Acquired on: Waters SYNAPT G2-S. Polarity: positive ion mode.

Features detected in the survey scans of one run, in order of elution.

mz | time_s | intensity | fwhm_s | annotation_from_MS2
208.094 | 179 | 9.8e3 | 24 |
240.122 | 179 | 9.0e3 | 12 |
223.093 | 179 | 7.6e3 | 20 |
407.092 | 179 | 6.7e3 | 20 |
227.125 | 179 | 4.4e3 | 20 |
301.113 | 179 | 3.2e3 | 17 |
359.130 | 179 | 2.9e3 | 12 |
296.148 | 179 | 2.5e3 | 24 |
425.139 | 179 | 2.3e3 | 15 |
151.075 | 184 | 5.6e3 | 17 |
120.080 | 184 | 5.4e3 | 17 |
123.080 | 184 | 5.1e3 | 17 |
209.079 | 184 | 4.9e3 | 17 |
323.155 | 184 | 4.6e3 | 20 |
207.100 | 184 | 3.3e3 | 45 |
463.118 | 184 | 3.2e3 | 17 |
211.131 | 184 | 2.7e3 | 37 |
229.119 | 184 | 2.4e3 | 17 |
467.150 | 184 | 2.2e3 | 20 |
291.130 | 188 | 7.0e3 | 17 |
367.133 | 188 | 4.4e3 | 25 |
304.153 | 188 | 4.3e3 | 28 |
269.148 | 188 | 3.7e3 | 17 |
302.141 | 188 | 2.3e3 | 28 |
287.200 | 188 | 2.2e3 | 20 |
191.070 | 192 | 1.3e4 | 16 |
235.057 | 192 | 8.0e3 | 16 |
393.113 | 192 | 3.9e3 | 21 |
107.049 | 192 | 3.3e3 | 16 |
239.088 | 192 | 3.2e3 | 16 |
387.160 | 196 | 9.6e3 | 20 |
330.226 | 196 | 6.7e3 | 53 |
427.154 | 196 | 4.3e3 | 25 |
260.089 | 196 | 3.9e3 | 28 |
188.070 | 196 | 3.5e3 | 28 |
393.076 | 196 | 3.0e3 | 13 |
130.065 | 196 | 2.9e3 | 20 |
293.136 | 196 | 2.5e3 | 32 |
473.196 | 201 | 5.3e3 | 20 |
287.145 | 201 | 2.9e3 | 28 |
273.166 | 201 | 2.4e3 | 20 |
165.090 | 204 | 1.5e4 | 12 |
385.144 | 204 | 1.4e4 | 16 |
209.114 | 204 | 2.5e3 | 28 |
151.039 | 204 | 2.3e3 | 36 |
229.140 | 204 | 2.2e3 | 23 |
346.220 | 207 | 2.5e4 | 15 |
135.044 | 207 | 8.0e3 | 20 |
221.078 | 207 | 7.6e3 | 15 |
181.085 | 207 | 6.9e3 | 25 |
381.116 | 207 | 4.0e3 | 28 |
153.090 | 207 | 3.4e3 | 25 |
135.080 | 207 | 3.3e3 | 15 |
429.182 | 207 | 3.1e3 | 20 |
469.175 | 207 | 2.7e3 | 32 |
447.194 | 207 | 2.3e3 | 28 |
415.097 | 212 | 6.8e3 | 16 |
171.080 | 212 | 4.3e3 | 20 |
225.110 | 212 | 4.2e3 | 41 |
209.079 | 212 | 3.7e3 | 16 |
375.103 | 212 | 3.2e3 | 23 |
170.060 | 216 | 1.4e5 | 12 |
462.231 | 216 | 1.2e4 | 23 |
115.054 | 216 | 6.6e3 | 21 |
337.088 | 216 | 6.3e3 | 25 |
332.241 | 216 | 5.3e3 | 35 |
316.210 | 216 | 2.9e3 | 21 |
233.013 | 216 | 2.0e3 | 28 |
151.075 | 220 | 9.3e3 | 16 |
342.226 | 220 | 7.1e3 | 16 |
199.021 | 220 | 6.4e3 | 16 |
304.156 | 220 | 5.1e3 | 21 |
359.129 | 220 | 4.7e3 | 13 |
483.144 | 224 | 2.1e4 | 16 |
267.121 | 224 | 1.1e4 | 16 |
130.065 | 224 | 7.9e3 | 20 |
302.195 | 224 | 6.7e3 | 20 |
207.100 | 224 | 4.3e3 | 16 |
249.110 | 224 | 3.2e3 | 28 |
307.114 | 224 | 3.1e3 | 16 |
499.116 | 224 | 2.4e3 | 25 |
165.054 | 224 | 2.3e3 | 12 |
131.049 | 229 | 4.4e4 | 12 |
103.054 | 229 | 2.5e4 | 12 |
481.129 | 229 | 5.5e3 | 12 |
383.130 | 229 | 3.6e3 | 15 |
118.065 | 229 | 3.2e3 | 15 |
223.095 | 229 | 2.4e3 | 20 |
305.098 | 229 | 2.2e3 | 36 |
449.139 | 232 | 2.5e4 | 25 |
415.097 | 232 | 2.1e4 | 16 |
241.067 | 232 | 1.6e4 | 16 |
171.080 | 232 | 1.0e4 | 28 |
233.117 | 232 | 6.9e3 | 16 |
425.141 | 232 | 4.7e3 | 16 |
137.059 | 232 | 3.4e3 | 20 |
407.131 | 232 | 2.5e3 | 16 |
251.125 | 232 | 2.4e3 | 16 |
354.226 | 236 | 8.8e3 | 20 |
185.114 | 236 | 7.6e3 | 12 |
199.180 | 236 | 2.2e3 | 20 |
265.104 | 244 | 2.5e3 | 33 |
385.144 | 244 | 2.4e3 | 16 |
281.098 | 248 | 5.2e3 | 16 |
333.129 | 248 | 3.2e3 | 28 |
257.135 | 248 | 2.3e3 | 16 |
239.138 | 252 | 8.8e3 | 20 |
197.128 | 252 | 3.1e3 | 13 |
130.065 | 257 | 5.5e4 | 25 | C9H8N+
176.070 | 257 | 1.3e4 | 15 |
288.125 | 257 | 5.7e3 | 20 |
221.078 | 257 | 3.0e3 | 15 |
409.144 | 257 | 2.5e3 | 15 |
328.210 | 260 | 1.9e4 | 16 |
129.065 | 260 | 1.8e4 | 12 |
257.189 | 260 | 1.6e4 | 25 |
285.184 | 260 | 1.3e4 | 16 |
315.127 | 260 | 1.1e4 | 12 |
253.154 | 260 | 5.7e3 | 15 |
267.118 | 260 | 2.6e3 | 20 |
293.146 | 264 | 3.3e5 | 15 |
271.164 | 264 | 1.9e5 | 12 |
369.150 | 264 | 1.1e5 | 15 |
130.049 | 264 | 3.7e4 | 12 |
147.076 | 264 | 2.0e4 | 12 |
125.096 | 264 | 1.4e4 | 15 |
311.147 | 264 | 1.2e4 | 20 |
193.061 | 264 | 5.2e3 | 23 |
385.121 | 264 | 4.5e3 | 32 |
184.056 | 264 | 3.5e3 | 25 |
107.085 | 264 | 3.3e3 | 15 |
385.144 | 264 | 3.0e3 | 20 |
193.121 | 264 | 1.9e3 | 15 |
429.170 | 268 | 2.1e4 | 13 |
269.134 | 268 | 6.8e3 | 32 |
223.071 | 268 | 2.2e3 | 20 |
149.132 | 268 | 2.0e3 | 25 |
286.199 | 277 | 7.0e3 | 21 |
285.183 | 280 | 2.5e4 | 13 | C19H25O2+
369.150 | 280 | 2.0e4 | 13 |
533.232 | 280 | 8.9e3 | 13 |
299.199 | 280 | 3.7e3 | 13 |
271.204 | 280 | 2.4e3 | 20 |
267.173 | 280 | 2.4e3 | 23 |
333.129 | 280 | 2.3e3 | 25 |
121.064 | 288 | 3.9e3 | 16 |
330.226 | 292 | 2.5e4 | 15 |
151.075 | 296 | 2.6e3 | 13 |
165.090 | 296 | 2.5e3 | 16 |
385.145 | 296 | 2.0e3 | 24 |
267.119 | 300 | 2.1e4 | 16 |
209.117 | 300 | 3.2e3 | 13 |
180.101 | 300 | 2.8e3 | 16 |
195.065 | 308 | 2.3e3 | 20 |
137.987 | 313 | 3.8e3 | 205 |
271.204 | 313 | 3.0e3 | 20 |
233.078 | 313 | 2.6e3 | 12 |
286.200 | 316 | 8.3e5 | 12 | C15H28NO4+
227.127 | 316 | 2.7e4 | 24 |
249.109 | 316 | 3.6e3 | 12 |
330.226 | 324 | 7.7e4 | 24 |
195.911 | 324 | 4.4e3 | 127 |
190.933 | 324 | 2.4e3 | 127 |
281.116 | 324 | 2.0e3 | 13 |
407.129 | 324 | 1.9e3 | 16 |
463.154 | 328 | 1.1e5 | 13 |
151.075 | 328 | 4.4e4 | 13 |
247.132 | 328 | 1.7e4 | 16 |
229.121 | 328 | 4.2e3 | 16 |
123.080 | 328 | 4.0e3 | 16 |
113.963 | 328 | 3.4e3 | 234 |
175.075 | 328 | 2.5e3 | 24 |
203.106 | 328 | 2.4e3 | 25 |
245.080 | 332 | 6.0e3 | 31 |
409.145 | 336 | 2.5e3 | 20 |
328.210 | 341 | 8.0e3 | 15 |
286.200 | 344 | 1.1e5 | 12 |
293.147 | 344 | 3.2e4 | 25 |
130.050 | 344 | 8.3e3 | 16 |
227.127 | 344 | 4.5e3 | 23 |
125.096 | 344 | 2.7e3 | 16 |
267.120 | 347 | 1.6e4 | 25 |
207.101 | 347 | 4.1e3 | 15 |
249.110 | 347 | 3.2e3 | 15 |
486.230 | 347 | 2.3e3 | 23 |
130.065 | 352 | 2.3e4 | 28 |
303.194 | 352 | 1.5e4 | 17 |
257.189 | 352 | 1.5e4 | 20 | C18H25O+
285.184 | 352 | 1.1e4 | 13 |
227.142 | 352 | 2.1e3 | 37 |
565.258 | 356 | 5.3e4 | 29 |
313.214 | 356 | 3.5e4 | 24 |
295.204 | 356 | 2.8e4 | 32 |
288.216 | 356 | 2.5e4 | 12 |
450.173 | 356 | 1.5e4 | 28 |
469.201 | 356 | 1.1e4 | 17 |
332.229 | 356 | 9.2e3 | 29 |
229.085 | 356 | 9.1e3 | 24 |
239.179 | 356 | 6.7e3 | 25 |
199.020 | 356 | 4.3e3 | 25 |
